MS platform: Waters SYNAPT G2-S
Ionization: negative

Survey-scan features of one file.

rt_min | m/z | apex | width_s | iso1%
10.67 | 392.876 | 2.9e2 | 84 | -
10.67 | 165.041 | 2.0e2 | 53 | -
10.75 | 323.189 | 4.8e2 | 40 | -
10.75 | 272.886 | 2.2e2 | 28 | -
10.75 | 779.743 | 1.6e2 | 41 | -
10.80 | 746.788 | 5.8e2 | 124 | -
10.80 | 196.024 | 3.3e2 | 56 | -
10.80 | 296.872 | 3.2e2 | 127 | -
10.80 | 360.974 | 3.0e2 | 25 | -
10.80 | 491.356 | 2.4e2 | 36 | -
10.88 | 500.836 | 7.0e2 | 25 | -
10.88 | 762.756 | 5.6e2 | 73 | -
10.88 | 516.811 | 3.8e2 | 56 | -
10.88 | 172.957 | 2.1e2 | 31 | -
10.94 | 720.773 | 8.8e2 | 43 | 13
10.94 | 794.708 | 4.0e2 | 44 | -
10.94 | 213.038 | 3.9e2 | 81 | -
10.94 | 333.925 | 3.8e2 | 79 | -
10.94 | 364.860 | 3.5e2 | 40 | -
10.94 | 668.765 | 3.4e2 | 64 | -
10.94 | 638.821 | 2.3e2 | 40 | -
10.94 | 270.879 | 2.1e2 | 40 | -
10.94 | 233.972 | 1.2e2 | 23 | -
11.00 | 668.753 | 5.0e2 | 31 | -
11.00 | 418.880 | 2.6e2 | 84 | -
11.08 | 804.734 | 5.3e2 | 36 | -
11.08 | 220.954 | 3.1e2 | 218 | -
11.08 | 712.742 | 2.9e2 | 76 | -
11.08 | 244.976 | 2.4e2 | 112 | -
11.08 | 272.881 | 2.2e2 | 68 | -
11.08 | 773.794 | 2.1e2 | 41 | -
11.08 | 431.194 | 1.6e2 | 25 | -
11.13 | 842.772 | 4.7e2 | 28 | -
11.13 | 328.809 | 4.0e2 | 99 | -
11.13 | 292.984 | 3.9e2 | 35 | -
11.13 | 246.038 | 3.6e2 | 152 | -
11.13 | 680.794 | 2.9e2 | 64 | -
11.13 | 266.934 | 2.8e2 | 20 | -
11.13 | 311.201 | 2.3e2 | 44 | -
11.13 | 265.938 | 2.0e2 | 23 | -
11.21 | 652.787 | 6.6e2 | 64 | -
11.21 | 832.751 | 4.3e2 | 51 | -
11.21 | 642.754 | 2.5e2 | 51 | -
11.21 | 100.925 | 1.8e2 | 25 | -
11.27 | 810.680 | 2.3e2 | 56 | -
11.27 | 664.826 | 2.3e2 | 148 | -
11.27 | 835.760 | 1.7e2 | 28 | -
11.27 | 849.726 | 1.4e2 | 16 | -
11.35 | 842.780 | 4.0e2 | 87 | -
11.35 | 814.683 | 2.6e2 | 28 | -
11.35 | 181.071 | 2.4e2 | 31 | -
11.35 | 757.821 | 2.3e2 | 104 | -
11.35 | 434.855 | 2.2e2 | 20 | -
11.35 | 822.717 | 2.2e2 | 36 | -
11.35 | 114.990 | 2.2e2 | 92 | -
11.35 | 831.751 | 2.2e2 | 76 | -
11.41 | 240.929 | 5.7e2 | 245 | -
11.41 | 237.945 | 3.8e2 | 92 | -
11.41 | 705.817 | 2.6e2 | 28 | -
11.41 | 724.869 | 2.1e2 | 89 | -
11.41 | 754.727 | 2.0e2 | 84 | -
11.41 | 586.800 | 1.9e2 | 43 | -
11.41 | 182.921 | 1.8e2 | 28 | -
11.41 | 450.831 | 1.3e2 | 44 | -
11.46 | 518.817 | 2.8e2 | 48 | -
11.46 | 838.690 | 2.5e2 | 72 | -
11.46 | 770.707 | 2.5e2 | 59 | -
11.46 | 501.857 | 2.2e2 | 36 | -
11.46 | 521.913 | 1.8e2 | 40 | -
11.46 | 486.878 | 1.7e2 | 25 | -
11.46 | 137.891 | 1.7e2 | 48 | -
11.54 | 637.819 | 3.4e2 | 109 | -
11.54 | 538.884 | 3.1e2 | 81 | -
11.54 | 356.159 | 2.7e2 | 107 | -
11.54 | 489.274 | 2.2e2 | 31 | -
11.54 | 662.820 | 1.9e2 | 31 | -
11.54 | 737.754 | 1.8e2 | 31 | -
11.54 | 686.742 | 1.7e2 | 36 | -
11.54 | 673.854 | 1.5e2 | 33 | -
11.60 | 128.035 | 2.5e2 | 96 | -
11.60 | 485.868 | 2.2e2 | 56 | -
11.60 | 653.798 | 1.8e2 | 44 | -
11.68 | 553.861 | 3.4e2 | 132 | -
11.68 | 814.783 | 3.0e2 | 53 | -
11.68 | 794.718 | 3.0e2 | 28 | -
11.68 | 212.002 | 2.6e2 | 92 | -
11.68 | 728.729 | 2.5e2 | 72 | -
11.68 | 698.779 | 1.8e2 | 84 | -
11.74 | 381.230 | 9.2e2 | 36 | 18
11.74 | 668.771 | 5.3e2 | 61 | -
11.74 | 738.744 | 3.6e2 | 71 | -
11.74 | 544.827 | 3.6e2 | 161 | -
11.74 | 422.826 | 2.3e2 | 28 | -
11.74 | 806.785 | 1.7e2 | 40 | -
11.74 | 810.762 | 1.6e2 | 28 | -
11.74 | 724.776 | 1.5e2 | 28 | -
11.82 | 774.793 | 5.8e2 | 72 | -
11.82 | 848.729 | 3.7e2 | 100 | -
11.82 | 789.771 | 3.7e2 | 61 | -
11.82 | 470.898 | 3.2e2 | 44 | -
11.82 | 225.955 | 2.9e2 | 76 | -
11.82 | 292.988 | 2.8e2 | 28 | -
11.82 | 266.931 | 2.8e2 | 33 | -
11.82 | 805.747 | 2.7e2 | 56 | -
11.82 | 426.836 | 2.4e2 | 23 | -
11.82 | 197.963 | 2.4e2 | 25 | -
11.82 | 101.942 | 2.0e2 | 79 | -
11.82 | 602.774 | 1.9e2 | 40 | -
11.82 | 335.051 | 1.7e2 | 28 | -
11.87 | 138.020 | 4.1e2 | 188 | -
11.87 | 574.776 | 2.5e2 | 53 | -
11.87 | 702.719 | 1.9e2 | 33 | -
11.87 | 132.900 | 1.8e2 | 51 | -
11.87 | 349.900 | 1.6e2 | 44 | -
11.87 | 797.753 | 1.6e2 | 40 | -
11.93 | 600.772 | 5.2e2 | 28 | -
11.93 | 836.688 | 2.8e2 | 117 | -
11.93 | 342.876 | 2.4e2 | 31 | -
11.93 | 808.743 | 1.9e2 | 84 | -
12.01 | 738.753 | 3.9e2 | 51 | -
12.01 | 402.908 | 3.6e2 | 23 | -
12.01 | 256.902 | 3.2e2 | 44 | -
12.01 | 773.804 | 2.7e2 | 96 | -
12.01 | 644.761 | 2.7e2 | 84 | -
12.07 | 271.064 | 4.1e2 | 112 | -
12.07 | 528.852 | 3.5e2 | 48 | -
12.07 | 778.749 | 3.4e2 | 25 | -
12.07 | 826.805 | 3.2e2 | 61 | -
12.07 | 792.759 | 1.7e2 | 33 | -
12.07 | 165.041 | 1.5e2 | 112 | -
12.07 | 842.189 | 1.4e2 | 31 | -
12.15 | 558.801 | 4.7e2 | 59 | -
12.15 | 752.733 | 4.3e2 | 87 | -
12.15 | 843.755 | 2.7e2 | 28 | -
12.15 | 250.969 | 2.3e2 | 40 | -
12.15 | 779.735 | 2.1e2 | 36 | -
12.15 | 114.935 | 1.8e2 | 28 | -
12.20 | 254.905 | 4.9e2 | 175 | -
12.20 | 418.879 | 4.2e2 | 51 | -
12.20 | 151.012 | 2.6e2 | 180 | -
12.20 | 823.722 | 2.1e2 | 28 | -
12.28 | 321.173 | 1.2e3 | 28 | -
12.28 | 752.724 | 4.1e2 | 41 | -
12.28 | 689.843 | 2.9e2 | 28 | -
12.28 | 492.814 | 2.4e2 | 64 | -
12.28 | 658.738 | 1.8e2 | 33 | -
12.34 | 213.015 | 1.0e3 | 60 | -
12.34 | 689.831 | 3.1e2 | 68 | -
12.40 | 233.972 | 2.4e2 | 44 | -
12.40 | 798.704 | 2.4e2 | 25 | -
12.40 | 136.040 | 1.3e2 | 36 | -
12.48 | 157.012 | 6.8e2 | 152 | -
12.48 | 778.736 | 6.1e2 | 20 | -
12.48 | 244.976 | 2.2e2 | 56 | -
12.48 | 197.992 | 2.1e2 | 79 | -
12.53 | 324.890 | 4.8e2 | 36 | -
12.53 | 121.030 | 3.5e2 | 44 | -
12.53 | 448.831 | 2.4e2 | 69 | -
12.53 | 422.826 | 2.3e2 | 16 | -
12.61 | 710.753 | 4.9e2 | 92 | -
12.61 | 406.852 | 4.9e2 | 63 | -
12.61 | 491.357 | 3.5e2 | 49 | -
12.61 | 392.877 | 3.2e2 | 101 | -
12.61 | 311.201 | 2.8e2 | 31 | -
12.61 | 814.690 | 2.6e2 | 64 | -
12.61 | 616.758 | 2.6e2 | 71 | -
12.61 | 349.900 | 2.0e2 | 33 | -
12.61 | 820.794 | 1.3e2 | 36 | -
12.67 | 432.856 | 9.1e2 | 99 | -
12.67 | 280.908 | 7.6e2 | 127 | -
12.67 | 334.925 | 2.9e2 | 28 | -
12.67 | 224.999 | 2.7e2 | 41 | -
12.67 | 831.751 | 2.5e2 | 20 | -
12.67 | 538.891 | 2.3e2 | 16 | -
12.67 | 813.722 | 2.1e2 | 36 | -
12.67 | 637.830 | 1.8e2 | 20 | -
12.75 | 209.080 | 4.6e2 | 53 | -
12.75 | 292.986 | 3.6e2 | 60 | -
12.75 | 142.996 | 3.3e2 | 68 | -
12.75 | 574.775 | 3.0e2 | 43 | -
12.75 | 179.055 | 2.9e2 | 64 | -
12.75 | 485.886 | 2.8e2 | 53 | -
12.75 | 738.742 | 2.6e2 | 56 | -
12.81 | 379.155 | 1.6e3 | 48 | -
12.81 | 279.163 | 1.6e3 | 28 | 17
12.81 | 425.256 | 5.8e2 | 31 | -
12.81 | 570.826 | 4.4e2 | 40 | -
12.81 | 294.183 | 2.7e2 | 35 | -
12.81 | 356.161 | 2.5e2 | 40 | -
12.81 | 195.063 | 2.0e2 | 64 | -
12.81 | 292.981 | 1.6e2 | 28 | -
12.87 | 490.814 | 4.9e2 | 124 | -
12.87 | 338.866 | 4.7e2 | 72 | -
12.87 | 183.012 | 4.3e2 | 56 | -
12.87 | 196.025 | 3.8e2 | 68 | -
12.87 | 250.145 | 3.7e2 | 84 | -
12.87 | 778.747 | 3.7e2 | 23 | -
12.87 | 558.796 | 3.1e2 | 56 | -
12.87 | 447.143 | 2.8e2 | 41 | -
12.87 | 602.782 | 2.2e2 | 48 | -
12.87 | 768.702 | 1.9e2 | 76 | -
12.87 | 366.868 | 1.7e2 | 40 | -
12.94 | 321.209 | 1.1e3 | 40 | -
12.94 | 322.892 | 7.7e2 | 200 | -
12.94 | 794.708 | 5.3e2 | 53 | -
12.94 | 492.810 | 2.7e2 | 20 | -
12.94 | 518.813 | 2.6e2 | 56 | -
12.94 | 377.159 | 2.4e2 | 16 | -
12.94 | 172.940 | 2.2e2 | 125 | -
13.00 | 136.892 | 1.3e3 | 137 | -
13.00 | 313.175 | 5.4e2 | 28 | -
13.00 | 836.691 | 2.9e2 | 28 | -
13.00 | 434.855 | 2.4e2 | 64 | -
13.00 | 753.722 | 1.9e2 | 25 | -
13.08 | 364.869 | 4.6e2 | 88 | -
13.08 | 810.686 | 3.4e2 | 20 | -
13.08 | 307.195 | 3.0e2 | 84 | -
13.08 | 808.734 | 2.3e2 | 44 | -
13.08 | 723.777 | 2.2e2 | 31 | -
13.08 | 754.735 | 2.0e2 | 36 | -
13.08 | 827.747 | 1.8e2 | 44 | -
13.14 | 576.772 | 2.4e2 | 49 | -
13.22 | 129.976 | 1.1e3 | 48 | -
13.22 | 351.220 | 8.6e2 | 28 | -
13.22 | 831.748 | 5.1e2 | 15 | -
13.22 | 621.851 | 4.7e2 | 53 | -
13.22 | 596.838 | 4.3e2 | 28 | -
13.22 | 187.098 | 3.7e2 | 16 | -
13.22 | 265.950 | 3.5e2 | 35 | -
13.22 | 182.921 | 2.9e2 | 93 | -
13.22 | 417.895 | 2.8e2 | 20 | -
13.22 | 360.973 | 2.4e2 | 40 | -
13.22 | 353.200 | 2.2e2 | 160 | -
13.22 | 340.863 | 1.9e2 | 20 | -
13.28 | 652.791 | 1.7e3 | 48 | -
13.28 | 736.751 | 1.3e3 | 17 | -
13.28 | 317.951 | 1.2e3 | 12 | -
13.28 | 778.738 | 1.1e3 | 15 | -
13.28 | 584.804 | 1.1e3 | 51 | -
13.28 | 654.790 | 1.0e3 | 12 | -
13.28 | 722.777 | 9.9e2 | 15 | -
13.28 | 820.713 | 7.8e2 | 23 | -
13.28 | 806.737 | 7.7e2 | 15 | -
13.28 | 385.937 | 7.5e2 | 12 | -
13.28 | 822.760 | 7.2e2 | 15 | -
13.28 | 516.812 | 6.7e2 | 23 | -
13.28 | 628.787 | 6.2e2 | 20 | -
13.28 | 308.916 | 6.2e2 | 51 | -
13.28 | 418.883 | 6.0e2 | 23 | -
13.28 | 544.827 | 5.8e2 | 48 | -
13.28 | 805.746 | 5.4e2 | 20 | -
13.28 | 822.712 | 5.1e2 | 15 | -
13.28 | 827.775 | 5.0e2 | 20 | -
13.28 | 642.763 | 4.8e2 | 196 | -
13.28 | 600.780 | 4.5e2 | 24 | -
13.28 | 728.719 | 4.5e2 | 45 | -
13.28 | 125.929 | 4.2e2 | 28 | -
13.28 | 560.801 | 3.8e2 | 15 | -
13.28 | 401.926 | 3.7e2 | 48 | -
13.28 | 376.902 | 3.4e2 | 23 | -
13.28 | 485.874 | 3.3e2 | 56 | -
13.28 | 134.061 | 2.8e2 | 23 | -
13.34 | 526.855 | 1.5e3 | 20 | -
13.34 | 135.895 | 6.0e2 | 45 | -
13.42 | 114.989 | 1.0e3 | 20 | -
13.47 | 194.906 | 1.6e3 | 41 | -
13.47 | 325.184 | 1.4e3 | 32 | 21
13.47 | 136.863 | 1.2e3 | 28 | -
13.47 | 118.966 | 4.7e2 | 20 | -
13.47 | 340.834 | 4.0e2 | 44 | -
13.47 | 297.154 | 2.8e2 | 33 | -
13.55 | 288.619 | 1.4e3 | 16 | -
13.55 | 168.989 | 1.2e3 | 28 | -
13.55 | 184.876 | 1.2e3 | 13 | -
13.55 | 280.620 | 1.2e3 | 16 | -
13.55 | 166.925 | 7.3e2 | 25 | -
13.55 | 268.868 | 5.2e2 | 16 | -
13.61 | 224.061 | 9.4e2 | 20 | -
13.61 | 173.871 | 7.1e2 | 28 | -
13.61 | 229.874 | 6.7e2 | 39 | -
13.61 | 261.850 | 6.3e2 | 23 | -
13.61 | 238.077 | 5.1e2 | 16 | -
13.61 | 447.810 | 2.2e2 | 20 | -
13.69 | 307.855 | 1.7e3 | 23 | 24
13.69 | 206.972 | 7.1e2 | 31 | -
13.69 | 149.995 | 6.4e2 | 53 | -
13.69 | 475.803 | 4.3e2 | 28 | -
13.69 | 407.815 | 3.6e2 | 36 | -
13.69 | 193.918 | 2.9e2 | 36 | -
13.69 | 543.788 | 2.6e2 | 48 | -
13.69 | 496.787 | 2.2e2 | 33 | -
13.75 | 365.886 | 1.2e3 | 52 | -
13.75 | 143.936 | 1.1e3 | 36 | -
13.75 | 263.865 | 1.1e3 | 36 | -
13.75 | 291.883 | 1.1e3 | 52 | -
13.75 | 211.908 | 9.6e2 | 36 | -
13.75 | 161.926 | 9.3e2 | 48 | -
13.75 | 488.827 | 9.0e2 | 48 | -
13.75 | 323.855 | 8.2e2 | 28 | -
13.75 | 294.830 | 7.5e2 | 36 | -
13.75 | 233.931 | 6.9e2 | 33 | -
13.75 | 117.936 | 6.7e2 | 44 | -
13.75 | 225.897 | 5.7e2 | 23 | -
13.75 | 443.832 | 5.1e2 | 28 | -
13.75 | 342.823 | 5.0e2 | 20 | -
13.75 | 537.767 | 4.8e2 | 48 | -
13.75 | 258.916 | 4.7e2 | 31 | -
13.75 | 531.754 | 4.3e2 | 28 | -
13.75 | 307.890 | 4.1e2 | 28 | -
13.75 | 369.861 | 4.0e2 | 20 | -
13.75 | 469.782 | 3.5e2 | 24 | -
13.75 | 595.697 | 3.4e2 | 23 | -
13.75 | 437.848 | 3.3e2 | 39 | -
13.75 | 379.820 | 3.2e2 | 31 | -
13.75 | 498.781 | 3.1e2 | 20 | -
13.75 | 190.874 | 2.9e2 | 33 | -
13.75 | 221.876 | 2.4e2 | 20 | -
13.75 | 234.864 | 2.2e2 | 31 | -
13.75 | 563.728 | 2.2e2 | 39 | -
13.75 | 445.832 | 2.1e2 | 20 | -
13.75 | 446.767 | 1.4e2 | 31 | -
13.80 | 278.853 | 9.9e2 | 24 | 24
13.80 | 149.908 | 9.1e2 | 52 | -
13.80 | 350.857 | 8.5e2 | 33 | -
13.80 | 482.812 | 7.3e2 | 28 | -
13.80 | 237.907 | 6.6e2 | 64 | -
13.80 | 463.768 | 5.6e2 | 28 | -
13.80 | 359.871 | 5.4e2 | 33 | -
13.80 | 391.842 | 5.2e2 | 33 | -
13.80 | 418.844 | 5.1e2 | 33 | -
13.80 | 556.814 | 5.0e2 | 28 | -
13.80 | 191.938 | 4.8e2 | 28 | -
13.80 | 346.841 | 4.7e2 | 31 | -
13.80 | 550.796 | 4.5e2 | 33 | -
13.80 | 410.812 | 4.3e2 | 20 | -
13.80 | 245.896 | 4.3e2 | 39 | -
13.80 | 354.834 | 4.2e2 | 20 | -
13.80 | 422.822 | 4.0e2 | 31 | -
13.80 | 152.923 | 3.8e2 | 44 | -
13.80 | 506.772 | 3.7e2 | 39 | -
13.80 | 660.711 | 3.0e2 | 23 | -
13.80 | 456.788 | 2.8e2 | 48 | -
13.80 | 197.902 | 2.4e2 | 28 | -
13.80 | 250.840 | 2.3e2 | 36 | -
13.80 | 469.820 | 2.1e2 | 24 | -
13.80 | 227.894 | 2.0e2 | 20 | -
13.80 | 174.879 | 1.9e2 | 20 | -
13.80 | 495.845 | 1.9e2 | 20 | -
13.80 | 409.816 | 1.9e2 | 28 | -
13.80 | 410.782 | 1.7e2 | 48 | -
13.80 | 673.740 | 1.6e2 | 24 | -
13.80 | 267.844 | 1.5e2 | 24 | -
13.80 | 131.898 | 1.3e2 | 31 | -
13.88 | 163.942 | 1.1e3 | 36 | -
13.88 | 167.918 | 1.1e3 | 44 | -
13.88 | 218.868 | 7.8e2 | 28 | -
13.88 | 618.783 | 6.0e2 | 28 | -
13.88 | 605.754 | 5.6e2 | 28 | -
13.88 | 624.801 | 4.2e2 | 43 | -
13.88 | 341.868 | 3.4e2 | 20 | -
13.88 | 311.833 | 3.2e2 | 28 | -
13.88 | 309.870 | 3.0e2 | 28 | -
13.88 | 147.935 | 2.9e2 | 43 | -
13.88 | 318.879 | 2.7e2 | 48 | -
13.88 | 273.890 | 2.6e2 | 48 | -
13.88 | 312.839 | 2.6e2 | 21 | -
13.88 | 486.830 | 2.5e2 | 24 | -
13.88 | 199.941 | 2.2e2 | 35 | -
13.88 | 275.905 | 2.1e2 | 28 | -
13.88 | 426.795 | 1.9e2 | 16 | -
13.88 | 644.743 | 1.7e2 | 51 | -
13.88 | 441.785 | 1.4e2 | 36 | -
13.94 | 492.804 | 1.3e3 | 28 | -
13.94 | 166.911 | 5.3e2 | 48 | -
13.94 | 335.892 | 4.1e2 | 75 | -
13.94 | 491.807 | 3.8e2 | 16 | -
13.94 | 574.760 | 3.2e2 | 52 | -
13.94 | 542.781 | 2.6e2 | 44 | -
13.94 | 281.853 | 2.6e2 | 28 | -
13.94 | 637.723 | 2.3e2 | 20 | -
13.94 | 501.860 | 2.3e2 | 31 | -
13.94 | 187.881 | 1.6e2 | 44 | -
13.94 | 560.791 | 1.6e2 | 21 | -
13.94 | 529.794 | 1.5e2 | 49 | -
14.02 | 428.793 | 4.4e2 | 39 | 32
14.02 | 533.837 | 4.1e2 | 24 | -
14.02 | 582.776 | 4.0e2 | 36 | -
14.02 | 388.802 | 4.0e2 | 31 | -
14.02 | 285.908 | 3.6e2 | 48 | -
14.02 | 354.837 | 3.0e2 | 20 | -
14.02 | 357.871 | 2.3e2 | 39 | -
14.02 | 205.935 | 2.3e2 | 39 | -
14.08 | 241.883 | 5.2e2 | 39 | -
14.08 | 642.741 | 2.5e2 | 24 | -
14.08 | 197.906 | 2.2e2 | 28 | -
14.08 | 134.988 | 2.1e2 | 52 | -
14.15 | 401.832 | 2.3e2 | 49 | -
14.15 | 507.776 | 1.9e2 | 39 | -
14.15 | 524.777 | 1.8e2 | 31 | -
14.15 | 226.876 | 1.7e2 | 24 | -
